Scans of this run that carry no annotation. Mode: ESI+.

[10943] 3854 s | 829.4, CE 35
strong (>30%): 619.2
medium (5-30%): 291.2 474.2 500.1 602.1
weak (<5%): 250.1 293.2 438.2 723.4

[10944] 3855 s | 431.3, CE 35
strong (>30%): 285.1 395.3 413.3
medium (5-30%): 159.0 163.1 173.1 187.1 189.1 215.2 227.2 229.2 255.1 257.2 265.1 267.2 283.2 301.1 313.1 339.2 349.3 351.3 367.3 369.2 377.3 385.3
weak (<5%): 149.1 175.1 211.2 225.2 241.2 281.2 295.1 299.2 315.4 321.2 327.3

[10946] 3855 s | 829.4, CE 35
strong (>30%): 619.2 620.2
medium (5-30%): 250.1 291.1 474.2 500.2 602.2 603.3
weak (<5%): 292.1 293.1 355.0 356.2 438.2 501.2 723.4

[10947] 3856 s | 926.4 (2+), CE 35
strong (>30%): 391.2 551.5 907.4 908.3
medium (5-30%): 461.3 536.7 596.4 764.4

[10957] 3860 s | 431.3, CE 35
strong (>30%): 285.2 395.3 413.2
medium (5-30%): 158.9 173.0 187.1 189.1 201.0 227.1 229.2 255.1 257.2 267.2 283.1 301.2 349.4 351.2 367.2 369.2 377.3
weak (<5%): 145.0 148.9 163.1 215.0 239.3 243.1 269.2 271.2 297.3 299.2 313.1 315.3 327.2 339.3 385.2 387.1

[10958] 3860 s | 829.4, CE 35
strong (>30%): 619.2
medium (5-30%): 291.2 474.2 500.3 602.2
weak (<5%): 250.2 293.2 355.1 438.2 723.3

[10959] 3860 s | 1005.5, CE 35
strong (>30%): 379.1 654.6 661.9 700.2 933.6 987.1 988.1
medium (5-30%): 699.3 815.7 945.4

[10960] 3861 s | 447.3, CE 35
strong (>30%): 257.3 267.3 285.3 429.4
medium (5-30%): 159.1 161.1 163.2 185.1 187.1 189.1 199.2 203.3 211.1 213.2 227.3 229.2 231.2 241.1 247.2 248.9 250.0 255.2 265.1 283.2 297.2 303.3 309.3 369.3 393.3 401.3 411.2 412.0 418.0
weak (<5%): 149.0 339.3 438.2

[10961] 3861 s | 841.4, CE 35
strong (>30%): 275.0 285.1 309.4 353.1 393.2 395.3 413.6 505.1 507.5 537.7 641.1 647.5 661.2 784.6 797.7 823.6
medium (5-30%): 267.4 284.0 337.5 497.7 498.9 531.2 551.4 557.3 625.6 679.4 769.3 787.1 792.4

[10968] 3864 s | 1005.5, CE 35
strong (>30%): 359.1 677.3 859.6 917.7

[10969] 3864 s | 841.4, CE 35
strong (>30%): 575.3 679.1 823.3
medium (5-30%): 257.1 265.2 269.1 281.0 301.2 323.3 331.4 338.9 340.5 351.4 358.6 401.2 413.3 417.3 419.4 444.3 477.4 497.3 515.3 559.0 569.5 579.5 605.4 614.1 623.4 643.4 660.5 665.3 710.1 761.4 793.7 805.5 822.5

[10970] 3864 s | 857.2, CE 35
strong (>30%): 321.1 554.4 632.1 661.7 693.6 695.8 812.7 839.0
medium (5-30%): 391.7 649.9 663.3

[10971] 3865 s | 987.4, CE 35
strong (>30%): 443.4 489.3 493.5 532.3 913.7 955.2 969.7
medium (5-30%): 395.4 431.7 491.4 559.0 661.3 739.4 807.0 951.5 987.6

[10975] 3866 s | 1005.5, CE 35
strong (>30%): 611.1 699.5 909.5 911.3
medium (5-30%): 839.8

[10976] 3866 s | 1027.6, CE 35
strong (>30%): 431.4 467.7 845.8 853.5 865.4 941.3 983.4 991.2
medium (5-30%): 451.1 745.0

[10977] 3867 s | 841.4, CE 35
strong (>30%): 557.3 679.5
medium (5-30%): 251.2 285.3 307.3 368.9 411.5 413.1 447.3 471.3 497.3 514.3 561.3 683.2 692.1 784.5 812.5 823.4
weak (<5%): 239.3 581.8 700.5

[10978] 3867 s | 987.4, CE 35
strong (>30%): 303.0 413.4 429.3 533.2 559.5 661.4 807.4 943.4 951.6 954.4 955.8 969.5
medium (5-30%): 391.2 479.2 523.2 543.5 677.2 789.3 825.3 851.5 968.9

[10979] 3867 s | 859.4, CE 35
strong (>30%): 341.0 345.8 347.5 850.5
medium (5-30%): 428.1 569.6 645.2 696.5 841.3

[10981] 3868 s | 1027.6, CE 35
strong (>30%): 983.5
medium (5-30%): 349.3 537.2 571.5 596.9 701.9 746.9

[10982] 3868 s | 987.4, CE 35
strong (>30%): 309.2 319.2 356.3 431.5 468.8 479.1 503.2 513.6 541.3 555.5 599.0 771.1 784.8 789.2 792.6 823.5 954.7
medium (5-30%): 413.5 421.7 533.4 807.5 861.4 936.5 987.6

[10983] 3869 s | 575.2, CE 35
strong (>30%): 359.0 376.8 394.5 395.1 412.9 538.6 556.2 556.9
medium (5-30%): 211.0 212.8 230.8 237.0 239.2 249.1 255.3 257.4 308.9 315.0 323.1 340.8 357.2 358.2 393.2 410.8 428.8 521.0 539.2 557.6
weak (<5%): 241.0 283.2 303.3 353.0 365.3 415.5 484.8 502.7

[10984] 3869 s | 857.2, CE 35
strong (>30%): 567.4 609.4 797.1 838.6 839.2
medium (5-30%): 813.5 857.6

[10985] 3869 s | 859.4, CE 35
strong (>30%): 417.3 450.6 756.4 782.7 840.2 841.5
medium (5-30%): 696.6 721.3 827.6

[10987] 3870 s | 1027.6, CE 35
strong (>30%): 405.0 651.3 682.5 701.5 737.1 744.6 746.6 847.7 862.8 863.5 967.4 983.6
medium (5-30%): 521.4 555.5 743.9

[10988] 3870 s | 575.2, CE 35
strong (>30%): 358.9 395.1 538.8 557.1
medium (5-30%): 212.9 248.9 308.9 340.9 376.9 392.8 394.4 410.9 412.5 413.2 429.0 503.1 520.8 555.8 556.4
weak (<5%): 211.2 227.1 231.0 237.1 255.0 266.5 267.2 273.0 279.2 285.3 315.2 324.4 333.0 375.1 440.4 464.5 501.1

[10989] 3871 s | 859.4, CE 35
strong (>30%): 428.5 696.9 831.5 840.3
medium (5-30%): 573.4

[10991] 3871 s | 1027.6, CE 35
strong (>30%): 700.6 702.5 882.6
medium (5-30%): 289.2 381.3 407.3 594.4 635.4 640.5 682.3 848.6 866.3 909.6 969.4

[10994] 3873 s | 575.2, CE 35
strong (>30%): 358.9 377.0 394.8 556.9
medium (5-30%): 213.0 231.0 236.9 248.9 254.9 285.2 310.7 315.1 341.0 374.9 393.2 411.0 412.3 413.0 429.4 503.4 520.7 538.3 539.1 556.2 557.6
weak (<5%): 262.1 295.4 308.9 338.1 353.3 396.5 410.1 464.3 500.5 521.4 551.7

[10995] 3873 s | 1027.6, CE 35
strong (>30%): 434.2 443.4 501.8 665.5 984.2 1010.7 1027.6
medium (5-30%): 466.2 684.2 702.4 720.8 812.4 836.6 848.3 866.3 968.1 974.7

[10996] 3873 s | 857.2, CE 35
strong (>30%): 626.8 717.3 803.6 838.3
medium (5-30%): 285.3 565.5 812.1

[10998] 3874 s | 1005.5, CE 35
strong (>30%): 569.7 790.6 825.5 860.6 886.3 910.5 935.8 962.5 988.8
medium (5-30%): 961.6

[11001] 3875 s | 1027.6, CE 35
strong (>30%): 362.5 598.3 719.6 721.0 724.5 727.6 882.7 1010.5 1027.7
medium (5-30%): 297.5 333.1 358.1 365.3 452.2 484.8 682.4 702.4 812.3 830.3 918.5 984.7

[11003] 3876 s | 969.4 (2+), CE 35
strong (>30%): 277.0 291.4 329.5 339.3 395.6 537.3 541.4 559.2 591.2 625.0 661.0 701.6 709.0 717.6 763.4 771.4 805.2 806.7 807.3 896.0 930.8
medium (5-30%): 337.1 473.2 551.5 925.6

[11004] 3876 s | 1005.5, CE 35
strong (>30%): 431.1 541.2 561.1 803.5 844.8 928.4 944.7
medium (5-30%): 988.0 988.7

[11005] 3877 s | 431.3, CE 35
strong (>30%): 396.2 414.3
medium (5-30%): 149.0 187.1 188.0 190.1 224.4 230.1 254.4 256.3 257.1 258.2 265.0 266.3 267.2 268.3 281.9 283.4 285.4 286.2 298.1 301.2 302.3 304.3 340.3 350.1 351.2 360.2 368.1 369.4 370.1 378.2 386.3 404.3 413.5 415.3

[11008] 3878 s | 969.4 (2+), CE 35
strong (>30%): 379.5 411.5 539.5 559.0 691.6 771.3 793.3 847.6 950.5
medium (5-30%): 287.2 393.1 413.2 485.3 541.3 625.4 805.4 820.8 840.4 864.1 925.5

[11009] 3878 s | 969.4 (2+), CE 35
strong (>30%): 327.2 395.6 415.6 437.3 533.4 593.6 643.4 654.5 777.7 789.6 805.5 807.6 888.2 925.5 926.7
medium (5-30%): 292.9 309.1 314.3 345.3 392.8 413.2 467.1 495.1 503.3 515.1 537.3 541.4 625.1 675.4 703.3 769.3 795.3 806.8 846.9 897.3 915.3

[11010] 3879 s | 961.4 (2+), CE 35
strong (>30%): 590.5 623.7 639.2 709.9 732.6 781.0 863.3 870.4 891.5 898.9 917.3 1386.7
medium (5-30%): 609.5 648.4 803.4 916.7 943.2

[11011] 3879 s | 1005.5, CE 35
strong (>30%): 670.4 699.6 783.5 784.4 986.3 988.1
medium (5-30%): 523.4 653.6 825.9 885.7 901.6

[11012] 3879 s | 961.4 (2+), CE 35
strong (>30%): 895.1
medium (5-30%): 395.4 467.1 613.0 663.2 665.9 702.7 747.4 835.2 851.1 888.2 1040.7 1063.4 1179.0 1490.9 1493.1
weak (<5%): 337.1 377.1 430.8 577.2 627.9 695.3 701.4 765.6 800.4 847.7 862.5 866.0 879.2 897.1 917.0 1075.0 1223.3 1347.5 1469.8 1589.2

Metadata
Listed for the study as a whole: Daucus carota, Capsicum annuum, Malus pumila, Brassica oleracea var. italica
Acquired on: LTQ-FT (Thermo Fisher Scientific)
Sample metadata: organism: Capsicum annuum; isolate: KDRI2022_SE62_KP008; tissue: fruit
Title: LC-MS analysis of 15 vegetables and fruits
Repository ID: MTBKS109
